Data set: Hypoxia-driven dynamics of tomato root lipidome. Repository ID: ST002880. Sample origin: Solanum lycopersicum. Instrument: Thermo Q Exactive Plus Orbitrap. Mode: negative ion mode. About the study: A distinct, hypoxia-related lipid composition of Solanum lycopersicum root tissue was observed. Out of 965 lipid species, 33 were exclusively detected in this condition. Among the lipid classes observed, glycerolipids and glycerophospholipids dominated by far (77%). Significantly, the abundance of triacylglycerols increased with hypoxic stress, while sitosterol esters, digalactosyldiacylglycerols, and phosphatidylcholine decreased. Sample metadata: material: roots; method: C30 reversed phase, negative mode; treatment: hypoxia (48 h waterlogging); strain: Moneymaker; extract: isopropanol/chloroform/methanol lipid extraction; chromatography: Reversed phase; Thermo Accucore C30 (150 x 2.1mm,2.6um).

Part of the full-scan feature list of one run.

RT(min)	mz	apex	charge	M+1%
18.73	116.9216	5.6e4	-	-
18.73	958.6295	5.5e4	-	-
18.75	846.6231	2.4e5	1	47
18.75	112.9802	2.1e5	-	-
18.75	111.0074	6.5e4	-	-
18.78	844.6520	3.4e5	1	52
18.78	609.5575	3.3e5	1	30
18.81	723.5350	1.3e5	1	58
18.81	158.0812	7.2e4	-	-
18.81	996.7057	6.7e4	1	92
18.83	113.0229	2.7e5	-	-
18.83	677.5449	1.3e5	1	39
18.83	118.9314	1.0e5	-	-
18.86	226.9780	5.1e5	-	-
18.86	303.8985	1.6e5	1	23
18.86	145.9255	1.3e5	-	-
18.86	115.9235	1.0e5	-	-
18.86	160.9900	1.0e5	-	-
18.86	115.9596	1.0e5	-	-
18.86	158.9678	9.8e4	-	-
18.86	158.8921	9.6e4	-	-
18.86	116.9680	6.0e4	-	-
18.86	144.9280	5.5e4	-	-
18.89	128.9273	1.3e5	-	-
18.89	144.9162	6.2e4	-	-
18.89	214.9087	5.8e4	-	-
18.91	130.9277	2.6e5	-	-
18.91	116.9314	7.3e4	-	-
18.91	814.5966	6.7e4	1	51
18.94	158.9812	1.2e5	-	-
18.94	274.8959	7.3e4	-	-
18.94	210.8481	6.3e4	-	-
18.94	763.5154	5.4e4	-	-
18.97	782.5706	3.4e5	1	61
18.97	136.8904	2.6e5	-	-
18.97	259.9006	2.4e5	-	-
18.97	135.8936	1.3e5	-	-
18.97	201.8584	1.2e5	-	-
18.97	256.9062	1.2e5	-	-
18.97	159.0392	9.1e4	-	-
18.97	260.8990	6.5e4	-	-
18.97	988.6394	6.0e4	-	-
18.99	112.9976	9.2e4	-	-
18.99	198.8637	7.6e4	-	-
18.99	695.5276	6.7e4	-	-
19.07	946.6910	1.3e5	1	60
19.07	158.9679	1.2e5	-	-
19.07	158.9689	1.0e5	-	-
19.07	134.9264	7.5e4	-	-
19.07	656.5837	5.1e4	-	-
19.10	796.5867	1.5e5	1	53
19.10	849.5886	1.5e5	1	38
19.10	956.6137	1.4e5	1	66
19.10	796.6308	6.1e4	-	-
19.10	112.9909	5.1e4	-	-
19.13	112.9803	2.0e5	-	-
19.13	910.6233	1.1e5	1	75
19.13	228.9937	9.0e4	-	-
19.13	146.9379	7.1e4	-	-
19.13	116.9237	7.0e4	-	-
19.18	112.9976	9.7e4	-	-
19.26	598.1910	1.3e5	1	26
19.26	839.6258	7.1e4	-	-
19.26	919.5005	6.4e4	-	-
19.29	736.5713	8.0e4	1	38
19.29	668.5836	7.1e4	1	60
19.32	161.8929	1.1e5	-	-
19.34	112.9454	1.9e5	-	-
19.34	115.8787	9.0e4	-	-
19.34	158.8921	8.5e4	-	-
19.34	158.9092	8.0e4	-	-
19.34	144.9164	5.1e4	-	-
19.37	334.8546	1.2e5	-	-
19.37	158.9812	1.1e5	-	-
19.37	160.9344	1.0e5	-	-
19.37	115.9151	8.7e4	-	-
19.37	144.8654	6.3e4	-	-
19.37	116.8858	5.6e4	-	-
19.40	130.9277	2.5e5	-	-
19.40	115.9245	9.2e4	-	-
19.40	335.8560	8.0e4	-	-
19.42	872.6382	1.5e5	1	37
19.42	176.9123	8.2e4	-	-
19.42	869.6100	6.4e4	-	-
19.42	868.6073	6.2e4	-	-
19.45	874.6628	3.3e5	1	55
19.45	854.5914	2.9e5	1	53
19.45	822.6021	7.0e4	1	44
19.48	113.0239	1.5e5	-	-
19.48	115.9607	6.4e4	-	-
19.48	159.0410	6.0e4	-	-
19.50	114.9327	4.8e5	-	-
19.50	112.9456	2.0e5	-	-
19.50	146.9265	1.2e5	-	-
19.50	294.9503	5.3e4	-	-
19.53	134.9205	1.5e5	-	-
19.53	115.9149	7.7e4	-	-
19.53	858.6668	5.9e4	-	-
19.56	884.6385	4.7e5	1	61
19.56	158.9674	8.1e4	-	-
19.58	652.5875	8.4e4	1	59
19.58	798.5191	5.4e4	1	43
19.58	865.6195	4.9e4	-	-
19.61	856.6019	5.8e4	1	54
19.61	709.5623	5.6e4	-	-
19.64	217.8534	5.7e4	-	-
19.66	115.9146	7.9e4	-	-
19.72	216.8532	2.0e5	-	-
19.72	115.9596	8.8e4	-	-
19.72	200.8839	6.2e4	-	-
19.72	116.9681	5.6e4	-	-
19.72	577.4991	5.6e4	-	-
19.74	146.9222	2.4e5	-	-
19.74	112.9894	1.5e5	-	-
19.74	189.8882	9.5e4	-	-
19.74	112.9975	8.2e4	-	-
19.74	144.9162	5.7e4	-	-
19.77	127.0387	1.0e5	-	-
19.80	872.6384	4.1e5	1	51
19.85	856.6516	2.0e5	1	57
19.85	851.6044	1.4e5	1	60
19.90	112.9460	1.9e5	-	-
19.90	115.9235	8.8e4	-	-
19.93	826.5969	1.4e5	1	55
19.93	858.6655	8.7e4	1	48
19.96	332.8265	1.3e5	-	-
19.96	333.8559	1.1e5	-	-
19.96	115.9156	8.8e4	-	-
19.96	331.8286	5.8e4	-	-
20.01	212.8490	7.6e4	-	-
20.04	998.7216	1.9e5	1	60
20.07	114.9327	4.5e5	-	-
20.09	723.5781	2.1e5	1	55
20.09	769.5840	1.2e5	1	44
20.09	158.9814	1.1e5	-	-
20.09	144.9283	5.2e4	-	-
20.12	113.0241	1.3e5	-	-
20.12	112.9975	7.7e4	-	-
20.12	209.8492	5.8e4	-	-
20.20	115.9147	7.6e4	-	-
20.23	115.9236	9.8e4	-	-
20.25	156.8938	1.5e5	-	-
20.25	116.9311	6.1e4	-	-
20.28	216.8791	3.0e5	-	-
20.28	130.9277	2.5e5	-	-
20.28	860.6387	2.3e5	1	43
20.28	218.8774	1.9e5	-	-
20.28	159.8928	1.6e5	-	-
20.28	336.8557	1.4e5	-	-
20.28	856.6514	1.4e5	1	39
20.28	184.8889	1.3e5	-	-
20.28	206.9721	1.3e5	-	-
20.28	322.7976	8.9e4	-	-
20.28	343.8526	7.4e4	-	-
20.28	180.8831	5.8e4	-	-
20.28	490.7859	5.0e4	-	-
20.31	222.8777	4.8e5	-	-
20.31	112.9450	1.9e5	-	-
20.31	160.8916	1.7e5	-	-
20.31	158.9092	8.3e4	-	-
20.31	183.8970	7.9e4	-	-
20.31	499.4154	6.6e4	-	-
20.31	251.8852	6.5e4	-	-
20.31	287.8661	5.5e4	-	-
20.33	112.9801	2.3e5	-	-
20.33	712.6099	1.5e5	1	47
20.33	164.8944	1.0e5	-	-
20.33	206.8826	9.6e4	-	-
20.33	112.9976	8.1e4	-	-
20.33	100.9446	7.4e4	-	-
20.33	193.0375	6.2e4	-	-
20.36	138.0184	3.0e5	-	-
20.36	780.5969	1.5e5	1	52
20.36	261.9141	1.4e5	-	-
20.36	173.9253	1.3e5	-	-
20.36	826.5874	9.8e4	1	67
20.41	101.9227	1.3e5	-	-
20.41	228.9054	1.1e5	-	-
20.41	186.8872	9.4e4	-	-
20.41	290.8656	8.7e4	-	-
20.41	483.1955	7.4e4	-	-
20.41	203.8830	6.1e4	-	-
20.44	114.9327	4.9e5	-	-
20.44	117.9177	4.4e5	-	-
20.44	220.8770	3.7e5	-	-
20.44	219.8781	3.6e5	-	-
20.44	131.9144	2.3e5	-	-
20.44	224.8798	2.2e5	-	-
20.44	190.8875	2.2e5	-	-
20.44	221.8783	2.1e5	-	-
20.44	158.8921	1.1e5	-	-
20.44	115.9150	1.0e5	-	-
20.44	115.8790	9.7e4	-	-
20.44	144.9586	7.8e4	-	-
20.44	116.9237	7.0e4	-	-
20.44	144.9162	6.4e4	-	-
20.44	116.8862	6.3e4	-	-
20.44	144.8655	5.5e4	-	-
20.44	857.6106	5.0e4	-	-
20.47	116.9314	6.6e4	-	-
20.47	206.8502	5.8e4	-	-
20.47	826.6343	5.1e4	-	-
20.49	956.6653	1.9e5	1	52
20.49	158.9682	1.1e5	-	-
20.49	782.5249	8.9e4	1	56
20.49	636.5920	7.0e4	-	-
20.49	144.9282	5.0e4	-	-
20.49	905.6680	5.0e4	-	-
20.49	699.5896	4.9e4	-	-
20.52	383.2592	4.2e5	-	-
20.52	188.8870	1.3e5	-	-
20.52	102.9305	1.3e5	-	-
20.52	194.8825	5.0e4	-	-
20.55	160.9173	2.6e5	-	-
20.55	159.0390	8.8e4	-	-
20.55	341.2397	6.7e4	-	-
20.55	116.9682	6.1e4	-	-
20.55	144.9789	5.2e4	-	-
20.58	868.6071	2.9e5	1	52
20.58	117.0179	2.1e5	-	-
20.58	407.1687	1.7e5	-	-
20.58	115.9606	8.2e4	-	-
20.58	159.0407	7.9e4	-	-
20.60	700.6099	1.2e5	-	-
20.60	768.5970	1.1e5	1	49
20.60	842.6707	1.1e5	1	50
20.60	814.5870	1.0e5	1	61
20.60	112.9976	9.7e4	-	-
20.60	878.6493	8.5e4	-	-
20.60	176.9123	8.4e4	-	-
20.60	481.4625	6.1e4	-	-
20.63	158.9679	1.0e5	-	-
20.66	879.6350	1.5e5	1	65
20.66	313.0784	6.0e4	-	-
20.68	165.0398	6.5e4	-	-
20.71	763.6089	9.0e4	1	77
20.71	809.6148	5.7e4	-	-
20.74	870.6223	2.6e5	1	46
20.74	898.6538	2.0e5	1	53
20.74	116.9237	6.6e4	-	-
20.76	117.9177	4.3e5	-	-
20.76	112.9805	2.0e5	-	-
20.76	712.6099	1.6e5	1	52
20.76	114.9885	1.5e5	-	-
20.76	158.9806	8.9e4	-	-
20.79	780.5973	1.7e5	1	48
20.79	826.5871	1.5e5	1	59
20.79	853.6193	1.1e5	1	58
20.82	113.0230	2.8e5	-	-
20.82	208.8480	5.1e4	-	-
20.84	113.0241	1.5e5	-	-
20.84	127.0387	1.3e5	-	-
20.84	160.9344	7.1e4	-	-
20.87	772.5864	2.4e5	1	46
20.92	810.6004	1.4e5	1	48
20.95	551.1986	2.8e5	1	34
20.95	248.9602	1.2e5	-	-
21.00	597.1886	3.2e5	-	-
21.03	343.8525	6.5e4	-	-
21.03	840.6120	5.6e4	-	-
21.09	527.4468	2.5e5	1	36
21.09	867.6356	1.1e5	1	73
21.09	204.8819	6.9e4	-	-
21.09	666.6048	6.0e4	-	-
21.11	872.6831	4.9e5	1	50
21.11	112.9803	2.1e5	-	-
21.11	259.9006	1.2e5	-	-
21.11	158.9676	1.1e5	-	-
21.11	986.6607	1.0e5	1	47
21.11	158.9689	9.8e4	-	-
21.11	115.9149	9.4e4	-	-
21.11	112.9976	8.5e4	-	-
21.11	116.9237	7.5e4	-	-
21.11	160.9344	7.5e4	-	-
21.11	940.6705	6.7e4	-	-
21.11	144.9162	5.9e4	-	-
21.11	112.9907	5.3e4	-	-
21.14	157.8999	9.9e4	-	-
21.14	199.8503	9.8e4	-	-
21.14	640.5890	7.3e4	-	-
21.14	176.9123	6.4e4	-	-
21.14	201.9401	5.0e4	-	-
21.16	134.8934	5.0e5	-	-
21.16	118.9255	2.8e5	-	-
21.16	583.1360	1.3e5	-	-
21.16	798.6012	1.3e5	1	59
21.16	330.8570	6.6e4	-	-
21.16	629.1265	5.8e4	1	50
21.16	116.9229	5.4e4	-	-
21.19	117.9177	4.3e5	-	-
21.19	200.8581	2.8e5	-	-
21.19	160.9173	2.3e5	-	-
21.19	303.8984	8.8e4	-	-
21.19	751.5660	8.2e4	-	-
21.19	705.5759	7.8e4	-	-
21.19	334.8547	7.4e4	-	-
21.19	201.8583	7.2e4	-	-
21.19	333.8558	7.1e4	-	-
21.19	256.9061	6.0e4	-	-
21.19	134.9264	5.7e4	-	-
21.19	274.8958	5.4e4	-	-
21.22	112.9453	2.0e5	-	-
21.22	637.5889	1.8e5	1	42
21.22	113.0240	1.2e5	-	-
21.22	644.1806	1.1e5	-	-
21.22	115.9234	1.0e5	-	-
21.22	158.8920	9.2e4	-	-
21.22	158.9094	8.2e4	-	-
21.22	115.8794	7.8e4	-	-
21.22	236.9299	7.4e4	-	-
21.22	335.8561	6.9e4	-	-
21.22	970.6806	6.7e4	-	-
21.22	115.9608	6.6e4	-	-
21.22	116.9314	6.5e4	-	-
21.22	116.8860	5.5e4	-	-
21.22	144.9283	5.0e4	-	-
21.25	696.6150	2.5e5	1	41
21.25	764.6025	1.9e5	1	54
21.25	438.2091	6.9e4	-	-
21.25	144.8653	5.5e4	-	-
21.27	158.9813	1.0e5	-	-
21.30	136.8904	1.6e5	-	-
21.30	336.8557	1.3e5	-	-
21.30	824.6179	1.0e5	1	34
21.30	135.8935	6.6e4	-	-
21.30	212.8489	6.4e4	-	-
21.33	158.8921	8.6e4	-	-
21.33	159.0399	8.0e4	-	-
21.35	437.2056	2.4e5	-	-
21.35	112.9803	2.0e5	-	-
21.35	782.6126	8.4e4	-	-
21.35	828.6015	5.3e4	-	-
21.38	115.9158	6.8e4	-	-
21.41	974.7217	1.1e5	1	66
21.41	158.9823	8.5e4	-	-
21.41	112.9976	7.9e4	-	-
21.43	984.6448	2.3e5	1	71
21.43	938.6546	1.6e5	1	64
21.43	824.6631	8.0e4	1	36
21.43	860.6388	7.3e4	-	-
21.46	752.6021	1.3e5	1	44
21.49	146.9222	2.7e5	-	-
21.51	684.6148	4.0e5	1	49
21.53	947.5315	9.6e4	1	58
21.67	764.6022	4.9e5	1	43
21.67	810.5923	2.7e5	1	48
21.70	112.9450	2.0e5	-	-
21.70	160.9173	1.8e5	-	-
21.70	342.8549	1.7e5	-	-
21.70	336.8557	1.1e5	-	-
21.70	259.9007	1.0e5	-	-
21.70	332.8265	9.7e4	-	-
21.70	145.9255	9.5e4	-	-
21.70	199.8503	9.4e4	-	-
21.70	160.9344	8.6e4	-	-
21.70	112.9975	8.2e4	-	-
21.70	334.8547	7.8e4	-	-
21.70	115.8786	7.1e4	-	-
21.70	256.9062	5.0e4	-	-
21.70	332.8553	4.9e4	-	-
21.73	258.9007	4.2e5	-	-
21.73	200.8582	2.2e5	-	-
21.73	221.8782	1.9e5	-	-
21.73	900.6697	1.8e5	1	57
21.73	213.9101	1.5e5	-	-
21.73	248.9603	1.3e5	-	-
21.73	228.9054	1.2e5	-	-
21.73	583.1360	1.0e5	1	40
21.73	146.9265	9.4e4	-	-
21.73	303.8985	8.7e4	-	-
21.73	335.8561	8.2e4	-	-
21.73	158.9675	8.1e4	-	-
21.73	257.9084	7.9e4	-	-
21.73	333.8560	7.6e4	-	-
21.73	201.8584	6.0e4	-	-
21.73	116.9237	5.6e4	-	-
21.73	144.9161	5.2e4	-	-
21.73	251.8852	5.0e4	-	-
21.75	118.9228	4.9e5	-	-
21.75	117.9177	3.5e5	-	-
21.75	341.8573	1.6e5	-	-
21.75	206.9721	1.2e5	-	-
21.75	210.9158	8.9e4	-	-
21.75	192.8896	8.5e4	-	-
21.75	115.9233	8.3e4	-	-
21.75	294.9501	6.3e4	-	-
21.75	299.9190	6.2e4	-	-
21.75	343.8525	5.6e4	-	-
21.75	340.8595	5.6e4	-	-
21.78	902.6944	1.9e5	1	59
21.78	128.9272	1.1e5	-	-
21.78	330.8569	6.8e4	-	-
21.78	552.2019	6.2e4	-	-
21.78	115.9405	6.0e4	-	-
21.81	884.6383	1.6e5	1	62
21.81	156.8938	1.3e5	-	-
21.81	127.0387	1.0e5	-	-
21.81	183.8970	7.5e4	-	-
21.81	176.9123	6.6e4	-	-
21.81	158.9799	5.8e4	-	-
